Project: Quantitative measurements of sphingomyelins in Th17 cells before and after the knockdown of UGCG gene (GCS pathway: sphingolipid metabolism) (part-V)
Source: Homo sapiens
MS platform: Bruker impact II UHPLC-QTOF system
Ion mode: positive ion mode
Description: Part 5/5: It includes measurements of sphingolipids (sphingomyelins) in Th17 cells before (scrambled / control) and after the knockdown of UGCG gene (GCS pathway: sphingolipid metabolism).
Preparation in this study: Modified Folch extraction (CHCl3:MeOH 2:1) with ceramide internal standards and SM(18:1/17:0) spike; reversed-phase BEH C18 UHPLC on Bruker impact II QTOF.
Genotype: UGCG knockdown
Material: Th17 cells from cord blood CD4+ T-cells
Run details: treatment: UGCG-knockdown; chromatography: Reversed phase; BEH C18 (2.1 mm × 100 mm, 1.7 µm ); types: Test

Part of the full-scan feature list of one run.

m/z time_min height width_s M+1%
703.410 15.15 9.8e2 250 -
363.941 15.15 9.6e2 4 -
244.901 15.15 8.7e2 3 -
748.581 15.15 8.0e2 89 -
703.503 15.15 7.8e2 4 -
345.896 15.15 7.8e2 6 -
537.392 15.15 7.6e2 15 -
694.463 15.15 7.6e2 51 -
901.757 15.15 7.5e2 96 -
483.383 15.15 7.5e2 5 -
243.901 15.16 5.6e3 2 -
257.916 15.16 5.3e3 2 -
430.912 15.16 5.0e3 2 -
294.937 15.16 4.6e3 4 -
325.904 15.16 4.5e3 2 -
240.966 15.16 4.1e3 3 -
327.862 15.16 4.0e3 3 -
532.799 15.16 3.9e3 2 -
396.825 15.16 3.6e3 2 -
398.823 15.16 3.4e3 2 -
461.878 15.16 3.3e3 2 -
393.890 15.16 3.2e3 2 -
515.850 15.16 3.1e3 2 -
395.849 15.16 3.1e3 2 -
760.581 15.16 3.1e3 4 45
463.836 15.16 2.9e3 2 -
267.967 15.16 2.8e3 3 -
245.899 15.16 2.6e3 2 -
259.914 15.16 2.5e3 2 -
732.548 15.16 2.3e3 2 -
550.772 15.16 2.3e3 2 -
295.955 15.16 2.1e3 2 -
376.941 15.16 2.1e3 2 -
327.902 15.16 2.0e3 2 -
310.911 15.16 2.0e3 35 41
529.865 15.16 1.9e3 2 -
465.835 15.16 1.8e3 2 -
329.859 15.16 1.8e3 2 -
309.971 15.16 1.8e3 2 -
397.847 15.16 1.7e3 2 -
475.894 15.16 1.7e3 2 -
463.876 15.16 1.7e3 2 -
517.848 15.16 1.7e3 3 -
444.928 15.16 1.6e3 3 -
498.900 15.16 1.5e3 2 -
308.953 15.16 1.5e3 2 -
583.837 15.16 1.5e3 2 -
341.877 15.16 1.3e3 3 -
531.823 15.16 1.2e3 3 -
597.141 15.16 1.1e3 2 -
665.839 15.16 1.1e3 2 -
874.730 15.16 1.1e3 25 -
314.885 15.16 1.0e3 4 -
846.699 15.16 9.9e2 33 -
341.917 15.16 9.3e2 3 -
291.925 15.16 8.8e2 5 -
331.906 15.16 8.6e2 3 -
531.862 15.16 8.5e2 4 -
460.901 15.16 8.4e2 4 -
543.881 15.16 8.1e2 2 -
707.538 15.16 7.9e2 4 -
736.573 15.16 7.8e2 19 -
717.588 15.16 7.7e2 6 -
216.017 15.16 7.7e2 14 -
923.741 15.16 7.6e2 6 -
382.273 15.16 2.9e3 378 -
226.191 15.16 2.4e3 3 -
279.875 15.16 2.0e3 3 -
277.877 15.16 1.7e3 2 -
241.202 15.16 1.3e3 4 -
224.174 15.16 1.1e3 3 -
220.179 15.16 1.0e3 3 -
756.548 15.16 8.7e2 5 -
309.937 15.16 8.3e2 3 -
686.436 15.16 7.4e2 13 -
244.201 15.17 1.8e3 3 -
441.335 15.17 1.7e3 15 -
663.542 15.17 1.5e3 3 -
457.309 15.17 1.3e3 9 -
258.109 15.17 1.2e3 4 -
725.554 15.17 1.1e3 6 -
765.444 15.17 1.1e3 3 -
371.257 15.17 9.3e2 20 -
279.253 15.17 8.6e2 4 -
666.432 15.17 8.4e2 9 -
563.441 15.17 8.2e2 35 -
300.336 15.17 8.2e2 2 -
764.362 15.17 7.8e2 4 -
579.531 15.17 7.4e2 4 -
397.309 15.18 1.6e3 3 -
382.685 15.18 1.1e3 4 56
840.571 15.18 9.3e2 2 -
605.548 15.18 7.8e2 4 -
491.215 15.18 7.8e2 4 -
694.535 15.18 7.4e2 3 -
790.556 15.19 4.2e3 4 46
666.504 15.19 2.0e3 4 44
551.501 15.19 1.6e3 4 43
675.281 15.19 1.4e3 4 40
675.330 15.19 1.0e3 4 -
